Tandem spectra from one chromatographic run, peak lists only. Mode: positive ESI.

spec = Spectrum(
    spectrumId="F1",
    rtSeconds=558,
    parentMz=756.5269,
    peaks=[(158.963,19),(226.956,48),(265.965,32),(417.339,19),(469.943,26),(471.285,22),(471.296,26),(475.297,18),(690.474,23),(724.505,20),(725.510,20),(727.511,20),(752.545,18),(753.517,20),(753.530,19),(754.541,21),(754.821,28),(756.525,999)]
)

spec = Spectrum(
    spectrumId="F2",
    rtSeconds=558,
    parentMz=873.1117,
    peaks=[(173.151,22),(226.952,42),(265.962,30),(294.946,26),(362.932,29),(430.915,40),(451.226,21),(469.909,38),(498.897,28),(600.423,24),(868.944,25),(869.313,22),(869.627,48),(870.072,46),(870.674,60),(870.812,22),(871.100,21),(873.111,999)]
)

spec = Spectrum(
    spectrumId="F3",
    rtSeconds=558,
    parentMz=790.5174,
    peaks=[(211.097,116),(226.952,267),(243.935,190),(265.962,265),(304.970,156),(353.237,105),(365.134,111),(430.916,144),(469.917,115),(477.218,113),(488.869,154),(527.291,111),(756.523,849),(757.027,999),(757.538,482),(758.028,160),(759.993,128),(787.563,355)]
)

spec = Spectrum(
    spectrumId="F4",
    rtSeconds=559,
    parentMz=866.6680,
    peaks=[(129.989,175),(158.963,303),(226.950,544),(243.945,280),(265.959,366),(362.930,290),(422.898,204),(497.310,181),(577.388,221),(612.387,247),(613.408,284),(613.463,221),(615.436,250),(798.040,201),(801.582,178),(863.619,369),(864.081,191),(866.660,999)]
)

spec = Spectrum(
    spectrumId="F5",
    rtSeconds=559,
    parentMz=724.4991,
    peaks=[(135.881,158),(216.922,233),(226.948,187),(322.246,163),(362.917,198),(404.270,147),(465.167,158),(469.287,185),(575.073,222),(591.496,177),(602.930,169),(605.921,163),(685.435,190),(686.425,206),(705.816,147),(721.506,233),(721.546,335),(724.497,999)]
)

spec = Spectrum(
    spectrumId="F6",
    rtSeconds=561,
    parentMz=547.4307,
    peaks=[(97.063,97),(174.921,91),(197.983,93),(218.784,116),(221.969,82),(226.965,95),(263.105,85),(263.161,999),(263.202,93),(263.832,82),(264.168,283),(264.207,103),(265.164,87),(400.294,103),(458.289,101),(488.421,106),(545.389,87),(547.423,222)]
)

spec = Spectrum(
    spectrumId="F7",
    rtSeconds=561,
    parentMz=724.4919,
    peaks=[(180.939,321),(182.822,345),(226.950,642),(247.070,315),(265.961,484),(309.284,327),(311.266,327),(353.249,327),(469.286,412),(509.342,321),(589.465,321),(660.422,339),(685.427,430),(702.435,357),(721.573,369),(722.213,315),(722.523,908),(724.502,999)]
)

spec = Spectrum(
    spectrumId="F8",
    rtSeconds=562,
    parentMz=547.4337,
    peaks=[(129.990,92),(132.986,106),(151.116,89),(159.112,110),(208.215,101),(217.141,89),(232.893,99),(233.202,108),(263.162,999),(264.160,120),(268.953,96),(298.364,108),(303.145,108),(305.154,89),(373.199,92),(498.758,110),(545.386,96),(547.431,296)]
)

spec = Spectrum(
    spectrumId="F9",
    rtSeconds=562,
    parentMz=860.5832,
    peaks=[(158.964,103),(185.060,80),(197.977,78),(221.037,88),(226.953,134),(305.185,81),(362.919,102),(376.329,96),(617.208,80),(788.861,82),(792.593,999),(793.589,511),(794.593,137),(828.574,96),(837.573,81),(857.667,105),(858.593,81),(858.656,274)]
)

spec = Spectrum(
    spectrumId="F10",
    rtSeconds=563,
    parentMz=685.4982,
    peaks=[(118.086,76),(150.025,82),(158.964,119),(217.082,76),(226.953,225),(265.953,163),(353.870,78),(401.229,823),(401.276,102),(402.233,173),(403.256,81),(479.228,86),(630.453,83),(671.923,82),(682.110,79),(683.488,177),(683.548,78),(685.501,999)]
)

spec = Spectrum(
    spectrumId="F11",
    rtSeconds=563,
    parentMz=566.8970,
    peaks=[(66.926,88),(90.974,108),(158.962,322),(159.971,98),(161.986,94),(200.952,86),(211.135,102),(226.952,999),(229.175,92),(289.047,98),(294.943,110),(344.090,100),(362.928,347),(364.942,92),(387.912,86),(430.911,147),(564.697,98),(565.074,104)]
)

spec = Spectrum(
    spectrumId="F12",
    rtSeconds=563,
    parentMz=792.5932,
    peaks=[(226.949,82),(227.954,47),(351.203,50),(482.303,71),(505.386,52),(511.293,71),(513.308,63),(513.364,57),(756.531,743),(757.024,543),(757.525,479),(758.036,101),(758.522,85),(760.551,47),(770.835,52),(790.599,49),(791.051,75),(792.589,999)]
)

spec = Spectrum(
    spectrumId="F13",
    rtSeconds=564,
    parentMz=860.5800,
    peaks=[(57.966,112),(226.950,559),(227.966,108),(265.959,144),(537.904,112),(573.309,108),(634.892,152),(719.521,142),(757.000,124),(792.591,999),(793.599,369),(794.604,237),(830.071,112),(831.119,122),(844.795,118),(857.572,144),(857.674,433),(858.645,144)]
)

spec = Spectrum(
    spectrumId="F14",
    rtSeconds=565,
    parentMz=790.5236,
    peaks=[(158.965,60),(226.952,174),(244.953,55),(265.963,91),(430.918,57),(447.921,53),(531.366,56),(756.529,976),(757.032,999),(757.533,549),(758.033,204),(758.542,64),(786.542,67),(786.555,64),(787.566,217),(787.611,91),(788.604,68),(788.865,97)]
)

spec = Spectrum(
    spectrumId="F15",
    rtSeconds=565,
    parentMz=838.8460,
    peaks=[(226.952,999),(257.847,138),(294.943,312),(362.927,357),(430.912,464),(498.893,263),(566.887,460),(634.873,314),(702.872,155),(756.533,146),(757.026,222),(758.047,186),(794.565,142),(807.567,167),(835.564,188),(836.071,184),(836.571,167),(837.078,167)]
)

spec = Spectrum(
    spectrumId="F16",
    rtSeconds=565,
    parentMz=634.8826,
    peaks=[(77.888,89),(80.110,88),(112.869,105),(129.987,86),(158.964,191),(226.953,999),(231.128,88),(265.962,143),(311.289,115),(362.928,346),(375.234,112),(376.240,86),(430.917,139),(573.436,98),(601.952,86),(631.495,170),(632.429,93),(632.784,122)]
)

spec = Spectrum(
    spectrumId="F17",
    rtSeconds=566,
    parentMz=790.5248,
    peaks=[(158.963,51),(226.950,82),(265.962,95),(362.930,59),(469.970,38),(756.533,817),(757.032,999),(757.533,282),(758.032,152),(758.546,57),(759.060,55),(761.019,39),(765.844,42),(770.516,39),(773.848,40),(787.533,51),(788.567,69),(788.872,39)]
)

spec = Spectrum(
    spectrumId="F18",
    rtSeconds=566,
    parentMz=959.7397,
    peaks=[(132.959,102),(158.978,115),(195.097,103),(226.953,619),(337.192,127),(362.917,212),(469.937,105),(566.894,103),(637.306,102),(783.197,102),(872.624,153),(873.102,102),(955.712,146),(956.438,107),(956.656,120),(956.718,103),(957.739,115),(959.741,999)]
)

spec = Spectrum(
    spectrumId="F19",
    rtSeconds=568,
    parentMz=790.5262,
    peaks=[(226.954,141),(227.950,102),(243.952,93),(294.935,96),(362.929,73),(385.907,82),(430.916,82),(756.528,811),(756.690,86),(757.032,999),(757.531,345),(758.032,74),(758.538,87),(773.023,70),(787.582,111),(788.081,82),(788.577,85),(788.885,71)]
)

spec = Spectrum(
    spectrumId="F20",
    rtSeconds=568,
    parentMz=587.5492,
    peaks=[(90.973,183),(129.988,187),(139.076,183),(158.965,428),(177.051,259),(202.931,223),(230.285,219),(249.160,196),(283.266,196),(333.216,294),(362.924,192),(366.151,250),(371.237,201),(434.896,192),(448.326,187),(584.129,245),(585.461,263),(587.548,999)]
)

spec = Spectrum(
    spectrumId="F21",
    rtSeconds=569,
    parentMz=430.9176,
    peaks=[(90.975,97),(150.187,105),(158.963,578),(159.027,88),(178.161,88),(193.072,88),(196.120,88),(226.952,999),(227.956,108),(228.995,92),(311.305,88),(365.147,94),(366.139,110),(385.400,101),(388.266,92),(429.226,101),(429.255,97),(429.323,213)]
)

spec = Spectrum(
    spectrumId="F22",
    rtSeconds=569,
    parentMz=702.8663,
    peaks=[(158.964,407),(195.144,120),(197.973,205),(226.951,999),(229.047,117),(235.127,115),(243.093,125),(265.156,140),(266.972,150),(298.915,115),(361.252,122),(362.931,175),(365.135,197),(526.363,130),(636.477,120),(669.456,125),(678.163,127),(701.149,120)]
)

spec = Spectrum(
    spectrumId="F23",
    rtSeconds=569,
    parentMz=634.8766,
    peaks=[(112.065,57),(117.095,60),(158.965,147),(226.953,999),(227.958,84),(265.962,69),(266.966,112),(294.937,75),(304.975,59),(362.928,273),(430.915,255),(431.914,78),(566.873,63),(589.393,142),(589.739,75),(590.411,84),(631.487,62),(633.104,64)]
)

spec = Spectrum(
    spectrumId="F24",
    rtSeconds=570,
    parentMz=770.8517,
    peaks=[(158.965,67),(226.952,999),(227.959,87),(245.235,58),(262.256,139),(263.256,69),(294.942,169),(362.929,527),(430.915,313),(498.901,180),(566.894,124),(590.541,79),(635.893,62),(752.605,95),(752.666,69),(753.612,65),(767.641,80),(768.829,71)]
)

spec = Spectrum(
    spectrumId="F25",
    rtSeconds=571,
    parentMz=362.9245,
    peaks=[(90.979,242),(158.965,999),(184.890,252),(226.952,680),(227.963,330),(269.789,196),(278.125,196),(307.235,201),(319.196,232),(328.345,206),(332.222,211),(338.057,216),(352.395,263),(354.035,196),(360.251,201),(360.413,252),(361.190,211),(361.248,268)]
)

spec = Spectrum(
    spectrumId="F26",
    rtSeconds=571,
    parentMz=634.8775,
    peaks=[(55.903,108),(72.022,106),(90.976,96),(90.990,98),(117.002,126),(124.939,96),(129.986,100),(131.170,118),(158.964,608),(226.951,999),(265.967,155),(294.951,140),(299.182,98),(319.193,114),(362.965,159),(505.358,100),(589.378,112),(623.062,98)]
)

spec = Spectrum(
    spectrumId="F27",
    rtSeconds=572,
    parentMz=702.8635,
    peaks=[(158.965,438),(183.099,95),(191.106,110),(226.952,999),(227.959,312),(228.956,135),(263.151,90),(265.961,166),(266.981,95),(289.910,105),(294.983,107),(362.923,247),(365.135,103),(401.230,107),(431.947,101),(454.085,92),(515.460,90),(573.773,90)]
)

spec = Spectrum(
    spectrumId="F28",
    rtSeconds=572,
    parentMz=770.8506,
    peaks=[(158.962,110),(226.952,999),(227.958,157),(262.251,125),(294.941,127),(362.926,464),(424.188,73),(430.911,342),(483.263,80),(498.900,227),(499.909,72),(566.891,122),(590.570,67),(592.547,70),(634.871,150),(723.791,82),(753.607,75),(770.861,122)]
)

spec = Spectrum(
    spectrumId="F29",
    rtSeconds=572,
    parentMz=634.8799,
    peaks=[(96.986,84),(158.964,393),(167.999,87),(179.973,65),(196.877,66),(197.981,68),(226.950,999),(227.958,71),(265.965,65),(294.881,77),(299.116,72),(430.921,68),(545.063,81),(598.418,91),(608.417,71),(631.557,65),(632.457,78),(632.562,69)]
)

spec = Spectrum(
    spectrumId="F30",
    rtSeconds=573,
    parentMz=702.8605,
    peaks=[(69.041,51),(144.993,57),(158.964,339),(216.918,47),(226.952,999),(226.994,52),(227.959,58),(228.955,45),(265.960,46),(294.936,81),(309.270,50),(362.922,152),(365.116,49),(401.243,65),(430.920,82),(589.410,61),(657.106,57),(668.331,56)]
)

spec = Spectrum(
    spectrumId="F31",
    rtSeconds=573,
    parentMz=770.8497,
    peaks=[(122.940,56),(158.965,530),(159.964,94),(226.952,999),(227.952,106),(262.249,100),(265.960,54),(352.887,61),(362.924,182),(384.212,58),(430.915,117),(431.014,54),(436.916,60),(473.279,52),(515.338,80),(516.341,72),(730.811,51),(767.570,60)]
)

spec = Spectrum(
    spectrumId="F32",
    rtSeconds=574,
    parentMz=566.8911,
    peaks=[(44.976,90),(90.974,80),(145.926,129),(156.987,78),(158.962,632),(162.937,113),(221.975,86),(226.953,999),(227.957,90),(228.956,142),(230.931,84),(294.939,88),(337.081,94),(347.006,92),(362.920,146),(408.889,98),(429.154,96),(536.399,96)]
)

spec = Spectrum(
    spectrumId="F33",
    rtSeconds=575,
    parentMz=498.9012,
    peaks=[(54.947,126),(90.975,140),(118.895,131),(132.853,131),(158.963,685),(162.941,86),(163.933,74),(181.804,115),(184.890,131),(203.057,106),(226.951,999),(227.870,77),(227.957,113),(230.979,90),(232.826,131),(255.234,101),(266.191,110),(363.214,92)]
)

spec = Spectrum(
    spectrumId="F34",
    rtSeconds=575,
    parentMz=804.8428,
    peaks=[(133.050,95),(158.965,222),(226.951,999),(265.957,103),(294.940,123),(362.927,416),(430.917,443),(431.903,95),(468.932,85),(469.928,160),(489.291,104),(498.902,137),(566.885,131),(634.878,83),(702.857,84),(756.828,87),(770.845,111),(802.626,83)]
)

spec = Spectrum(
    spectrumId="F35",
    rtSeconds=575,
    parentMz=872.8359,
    peaks=[(158.965,257),(226.950,999),(227.953,153),(287.038,104),(362.924,427),(401.941,128),(430.911,463),(431.923,114),(469.928,107),(498.905,323),(537.915,117),(566.876,193),(634.869,219),(702.835,110),(702.870,206),(838.809,110),(869.536,109),(869.645,148)]
)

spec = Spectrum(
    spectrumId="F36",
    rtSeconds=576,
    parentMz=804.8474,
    peaks=[(158.965,312),(204.067,87),(226.951,999),(257.080,85),(265.963,116),(286.994,128),(294.938,110),(337.099,116),(362.925,670),(363.918,112),(430.913,679),(431.928,112),(498.901,164),(537.892,102),(566.889,130),(634.871,169),(702.867,212),(770.851,105)]
)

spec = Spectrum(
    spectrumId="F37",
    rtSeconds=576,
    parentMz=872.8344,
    peaks=[(158.965,430),(226.951,999),(228.959,98),(283.023,189),(294.942,180),(362.924,536),(401.949,131),(430.913,645),(498.903,306),(500.903,87),(566.888,274),(567.887,95),(634.872,131),(702.866,219),(746.054,81),(770.845,270),(838.845,142),(869.587,90)]
)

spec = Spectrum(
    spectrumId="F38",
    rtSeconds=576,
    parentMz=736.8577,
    peaks=[(158.965,195),(160.976,40),(220.160,41),(226.951,999),(227.957,75),(228.959,62),(265.962,102),(294.939,54),(329.263,46),(362.927,400),(363.926,68),(411.943,41),(430.914,284),(431.919,49),(498.904,72),(566.893,183),(634.873,133),(702.867,103)]
)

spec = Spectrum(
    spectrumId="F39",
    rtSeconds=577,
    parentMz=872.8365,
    peaks=[(158.966,130),(226.952,999),(227.954,87),(228.960,64),(294.936,122),(362.927,485),(430.918,560),(431.923,64),(498.901,191),(561.840,77),(566.893,151),(634.870,154),(702.873,143),(703.871,61),(770.846,247),(838.837,82),(869.486,61),(870.636,59)]
)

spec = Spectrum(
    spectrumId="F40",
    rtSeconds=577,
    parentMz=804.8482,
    peaks=[(152.973,50),(158.963,365),(226.951,999),(227.958,79),(362.928,355),(363.932,107),(430.916,432),(432.905,72),(437.190,62),(498.903,201),(499.891,65),(566.889,280),(634.870,175),(702.858,205),(770.850,75),(780.487,53),(780.737,55),(801.611,60)]
)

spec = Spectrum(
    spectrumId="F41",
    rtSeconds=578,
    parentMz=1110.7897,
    peaks=[(158.965,327),(226.952,999),(294.944,140),(362.929,389),(430.914,789),(498.903,194),(566.891,363),(634.869,172),(702.866,384),(770.852,323),(838.856,289),(839.857,105),(906.824,110),(907.840,108),(941.303,110),(974.820,156),(974.900,115),(1042.812,246)]
)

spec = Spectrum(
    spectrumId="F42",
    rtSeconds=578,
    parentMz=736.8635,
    peaks=[(158.965,208),(226.952,999),(227.954,54),(294.936,96),(362.927,502),(363.932,51),(401.932,44),(430.914,370),(439.119,50),(498.904,206),(566.887,231),(567.889,74),(634.878,113),(635.878,65),(702.865,101),(703.852,59),(716.824,44),(734.520,45)]
)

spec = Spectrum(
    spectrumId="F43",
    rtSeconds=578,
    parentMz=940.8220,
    peaks=[(158.967,329),(226.953,999),(262.146,115),(288.308,106),(362.924,619),(363.934,121),(420.952,110),(430.915,986),(498.902,187),(566.881,190),(634.877,265),(702.853,377),(702.931,137),(770.854,247),(838.844,128),(879.484,106),(906.811,121),(938.701,161)]
)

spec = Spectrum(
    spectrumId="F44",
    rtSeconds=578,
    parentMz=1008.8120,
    peaks=[(89.068,116),(158.963,464),(226.954,999),(275.182,103),(362.926,241),(395.109,109),(430.917,364),(498.904,256),(566.888,177),(634.869,123),(683.391,105),(702.868,237),(770.854,230),(770.906,160),(773.440,101),(838.838,193),(906.823,237),(941.803,144)]
)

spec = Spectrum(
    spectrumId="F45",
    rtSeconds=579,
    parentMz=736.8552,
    peaks=[(158.965,293),(163.130,84),(176.105,88),(226.953,999),(227.946,88),(284.100,86),(294.940,79),(301.228,73),(307.194,78),(362.926,370),(425.894,94),(430.917,147),(454.344,98),(472.981,99),(560.316,79),(563.348,74),(641.330,74),(699.473,86)]
)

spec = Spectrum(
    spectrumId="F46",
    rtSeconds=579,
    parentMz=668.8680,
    peaks=[(142.967,133),(151.146,120),(158.877,130),(158.963,333),(226.954,999),(265.945,122),(283.254,143),(294.944,187),(311.296,122),(343.228,140),(362.929,310),(363.931,211),(365.128,125),(430.923,518),(498.897,190),(566.877,219),(666.793,224),(667.138,127)]
)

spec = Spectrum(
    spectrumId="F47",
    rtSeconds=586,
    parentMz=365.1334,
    peaks=[(47.059,84),(121.865,84),(125.117,77),(160.991,84),(204.161,82),(213.822,87),(220.878,87),(222.871,103),(230.867,103),(230.976,81),(258.853,86),(273.850,77),(276.863,82),(321.370,87),(322.890,82),(362.241,104),(363.254,119),(365.139,999)]
)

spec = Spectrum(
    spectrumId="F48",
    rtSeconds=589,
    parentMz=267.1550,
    peaks=[(87.951,114),(97.982,102),(112.978,99),(114.963,117),(162.945,104),(167.965,112),(170.872,114),(172.007,198),(179.014,97),(180.814,104),(181.020,109),(182.873,112),(191.100,163),(225.022,107),(249.141,290),(250.143,102),(265.144,272),(267.156,999)]
)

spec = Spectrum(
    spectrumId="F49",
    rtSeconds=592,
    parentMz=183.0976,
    peaks=[(54.956,76),(96.938,83),(97.969,999),(98.933,138),(98.960,281),(100.931,232),(101.968,86),(113.963,301),(114.956,78),(118.944,143),(126.967,339),(128.941,84),(130.946,81),(130.967,84),(139.971,91),(141.959,197),(147.110,80),(167.103,78)]
)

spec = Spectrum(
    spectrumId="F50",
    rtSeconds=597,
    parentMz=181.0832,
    peaks=[(59.902,106),(63.016,135),(96.937,93),(97.968,999),(98.966,103),(100.931,194),(103.007,89),(112.953,173),(113.893,106),(113.959,180),(118.958,108),(125.962,85),(128.945,91),(128.968,87),(139.961,85),(140.956,103),(141.956,201),(155.075,99)]
)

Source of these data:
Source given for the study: Homo sapiens
Instrument: maXis
Preparation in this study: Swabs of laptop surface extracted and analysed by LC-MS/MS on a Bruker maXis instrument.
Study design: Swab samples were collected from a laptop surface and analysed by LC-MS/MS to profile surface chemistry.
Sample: setting: laptop surface; material: laptop surface swab
Project: laptop v3
MassIVE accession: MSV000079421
